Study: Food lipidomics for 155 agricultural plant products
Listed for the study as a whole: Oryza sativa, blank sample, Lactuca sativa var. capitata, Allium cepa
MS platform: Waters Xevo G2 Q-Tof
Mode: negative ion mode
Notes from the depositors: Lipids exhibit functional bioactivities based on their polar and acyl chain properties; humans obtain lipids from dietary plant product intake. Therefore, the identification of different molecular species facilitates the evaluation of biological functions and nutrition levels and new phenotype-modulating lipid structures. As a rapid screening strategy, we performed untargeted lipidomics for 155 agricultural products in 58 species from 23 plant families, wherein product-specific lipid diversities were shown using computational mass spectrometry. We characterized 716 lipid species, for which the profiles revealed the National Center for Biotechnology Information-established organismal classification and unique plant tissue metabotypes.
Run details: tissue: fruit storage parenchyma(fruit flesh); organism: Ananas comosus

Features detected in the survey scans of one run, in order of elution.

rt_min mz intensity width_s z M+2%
12.34 219.845 6.0e2 5 - -
12.34 363.949 2.3e2 2 - -
12.35 146.964 4.5e2 2 - -
12.35 136.053 4.0e2 1 - -
12.35 191.020 3.3e2 2 - -
12.36 142.884 4.4e2 8 - -
12.37 127.055 2.5e2 1 - -
12.37 182.839 2.4e2 4 - -
12.37 121.041 2.1e2 3 - -
12.37 695.458 3.9e2 3 - -
12.37 670.452 3.1e2 2 - -
12.37 318.720 2.7e2 2 - -
12.37 107.026 4.7e2 2 - -
12.37 699.503 3.1e2 3 - -
12.37 700.496 2.4e2 4 - -
12.38 669.446 3.6e2 3 - -
12.38 344.184 2.5e2 2 - -
12.38 101.934 2.2e2 5 - -
12.38 181.056 2.0e2 3 - -
12.39 322.711 3.8e2 2 - -
12.40 695.470 4.1e2 3 - -
12.40 221.845 3.2e2 2 - -
12.40 120.056 1.9e2 2 - -
12.41 320.713 5.6e2 3 - -
12.41 286.755 3.9e2 2 - -
12.42 148.050 2.5e2 4 - -
12.42 697.486 2.5e2 2 - -
12.42 673.477 6.3e2 2 - -
12.42 699.502 3.8e2 4 - -
12.42 123.061 2.2e2 2 - -
12.44 112.999 2.0e2 1 - -
12.44 219.847 3.1e2 2 - -
12.44 159.894 1.9e2 1 - -
12.45 106.041 3.7e2 4 - -
12.45 169.878 2.3e2 1 - -
12.45 261.892 2.9e2 2 - -
12.46 134.036 2.3e2 4 - -
12.46 159.979 2.1e2 4 - -
12.47 197.812 5.2e2 4 - -
12.47 299.198 5.4e2 2 - -
12.47 133.020 3.8e2 2 - -
12.47 134.897 2.7e2 2 - -
12.47 257.821 2.0e2 2 - -
12.48 164.890 3.4e2 2 - -
12.49 219.843 3.3e2 2 - -
12.49 320.717 4.6e2 5 - -
12.49 157.928 2.7e2 1 - -
12.49 324.711 2.6e2 6 - -
12.49 101.932 3.9e2 1 - -
12.49 697.480 2.2e2 1 - -
12.50 133.013 5.6e2 1 - -
12.50 700.506 2.1e2 3 - -
12.51 187.944 3.4e2 2 - -
12.51 201.959 2.5e2 2 - -
12.52 127.050 2.3e2 2 - -
12.52 146.965 5.8e2 2 - -
12.52 324.715 3.1e2 3 - -
12.52 673.492 3.5e2 1 - -
12.53 197.808 5.2e2 4 - -
12.53 322.719 4.9e2 3 - -
12.53 142.882 4.4e2 8 - -
12.54 221.841 5.0e2 1 - -
12.54 243.957 4.0e2 3 - -
12.54 195.811 3.8e2 2 - -
12.54 111.008 2.0e2 2 - -
12.54 299.202 6.8e2 2 - -
12.54 187.939 3.4e2 3 - -
12.54 137.036 2.9e2 2 - -
12.54 245.951 1.9e2 3 - -
12.55 201.960 2.3e2 2 - -
12.56 146.966 6.9e2 2 - -
12.56 288.764 2.9e2 1 - -
12.57 142.885 5.0e2 4 - -
12.57 221.849 2.8e2 2 - -
12.57 111.009 2.9e2 2 - -
12.58 245.940 2.2e2 2 - -
12.58 107.025 2.1e2 1 - -
12.58 139.007 2.1e2 1 - -
12.59 257.820 5.0e2 2 - -
12.59 299.201 5.2e2 2 - -
12.59 119.948 2.3e2 1 - -
12.60 219.842 5.9e2 2 - -
12.60 121.039 4.6e2 3 - -
12.60 137.032 2.4e2 5 - -
12.60 293.186 2.3e2 2 - -
12.62 134.030 6.2e2 1 - -
12.62 695.472 4.2e2 4 - -
12.62 324.714 3.8e2 3 - -
12.62 139.051 2.4e2 2 - -
12.62 700.502 4.8e2 2 - -
12.62 187.943 4.0e2 2 - -
12.62 160.845 2.8e2 2 - -
12.63 673.478 5.7e2 5 - -
12.64 136.052 3.1e2 2 - -
12.65 697.484 3.4e2 2 - -
12.65 146.963 4.4e2 2 - -
12.65 219.843 3.1e2 3 - -
12.65 133.016 5.3e2 4 - -
12.66 320.718 5.0e2 9 - -
12.66 124.055 2.1e2 2 - -
12.66 119.947 2.2e2 2 - -
12.67 672.483 2.4e2 2 - -
12.67 123.057 4.2e2 2 - -
12.67 130.041 3.6e2 3 - -
12.67 257.821 1.9e2 3 - -
12.68 142.884 4.2e2 4 - -
12.68 221.847 3.0e2 4 - -
12.68 162.839 2.4e2 1 - -
12.68 144.881 6.7e2 8 - -
12.69 146.965 4.5e2 3 - -
12.70 674.478 4.5e2 3 - -
12.70 148.050 2.3e2 3 - -
12.70 318.722 2.3e2 3 - -
12.70 221.844 5.0e2 2 - -
12.70 162.892 2.3e2 1 - -
12.70 286.758 2.0e2 3 - -
12.71 288.751 2.2e2 1 - -
12.71 182.839 1.9e2 3 - -
12.71 158.978 6.8e2 4 - -
12.73 101.932 2.2e2 4 - -
12.73 673.480 5.9e2 5 - -
12.73 672.466 3.2e2 2 - -
12.73 123.055 3.2e2 6 - -
12.73 191.015 2.1e2 1 - -
12.74 695.462 4.6e2 3 - -
12.74 671.465 4.5e2 4 - -
12.74 146.967 3.8e2 3 - -
12.75 142.042 2.0e2 3 - -
12.75 696.467 2.1e2 2 - -
12.76 255.826 6.1e2 2 - -
12.76 320.716 6.0e2 5 - -
12.76 124.053 3.8e2 2 - -
12.77 134.038 2.7e2 3 - -
12.77 121.039 2.4e2 2 - -
12.77 318.716 3.2e2 2 - -
12.78 671.468 6.4e2 3 - -
12.78 199.808 2.8e2 1 - -
12.78 221.837 7.0e2 2 - -
12.78 158.975 6.4e2 5 - -
12.78 257.819 3.3e2 3 - -
12.78 137.012 2.0e2 2 - -
12.78 674.483 4.0e2 2 - -
12.78 144.881 3.6e2 2 - -
12.78 187.943 3.2e2 3 - -
12.79 160.844 4.2e2 2 - -
12.79 670.462 3.8e2 3 - -
12.79 261.887 3.3e2 2 - -
12.79 697.474 2.1e2 2 - -
12.81 221.842 5.5e2 5 - -
12.81 146.963 3.8e2 2 - -
12.81 297.868 2.3e2 1 - -
12.81 699.496 5.5e2 7 - -
12.81 134.034 4.0e2 4 - -
12.83 673.491 6.7e2 7 - -
12.83 197.809 4.1e2 3 - -
12.83 261.895 3.4e2 3 - -
12.83 195.810 5.2e2 7 - -
12.84 320.718 6.2e2 3 - -
12.85 263.890 1.9e2 3 - -
12.86 158.975 6.1e2 1 - -
12.86 121.042 2.8e2 4 - -
12.86 191.017 2.7e2 1 - -
12.86 100.930 2.7e2 2 - -
12.86 100.936 4.4e2 1 - -
12.87 318.722 3.0e2 3 - -
12.87 115.002 2.8e2 3 - -
12.87 695.468 2.7e2 3 - -
12.87 231.931 2.5e2 2 - -
12.88 255.823 2.7e2 2 - -
12.89 100.934 5.7e2 1 - -
12.89 671.472 3.7e2 3 - -
12.90 672.470 2.8e2 2 - -
12.90 320.714 6.6e2 5 - -
12.90 197.811 3.2e2 2 - -
12.90 697.491 2.3e2 1 - -
12.91 189.856 3.2e2 2 - -
12.91 669.461 4.6e2 5 - -
12.91 137.006 1.9e2 1 - -
12.91 187.864 1.9e2 2 - -
12.92 303.939 2.9e2 3 - -
12.92 146.971 3.2e2 2 - -
12.93 133.017 2.9e2 2 - -
12.94 322.715 4.3e2 5 - -
12.94 121.037 3.1e2 3 - -
12.94 324.718 4.3e2 2 - -
12.94 144.882 3.8e2 6 - -
12.94 191.024 2.4e2 1 - -
12.94 115.003 2.4e2 1 - -
12.94 100.935 2.6e2 2 - -
12.95 221.841 6.5e2 4 - -
12.96 673.475 2.8e2 2 - -
12.96 187.862 2.9e2 3 - -
12.97 162.840 3.0e2 1 - -
12.97 255.822 2.3e2 3 - -
12.97 174.959 5.8e2 4 - -
12.97 100.934 3.2e2 2 - -
12.98 158.978 2.8e2 4 - -
12.98 136.052 2.3e2 2 - -
12.99 669.446 5.6e2 2 - -
12.99 100.931 5.1e2 4 - -
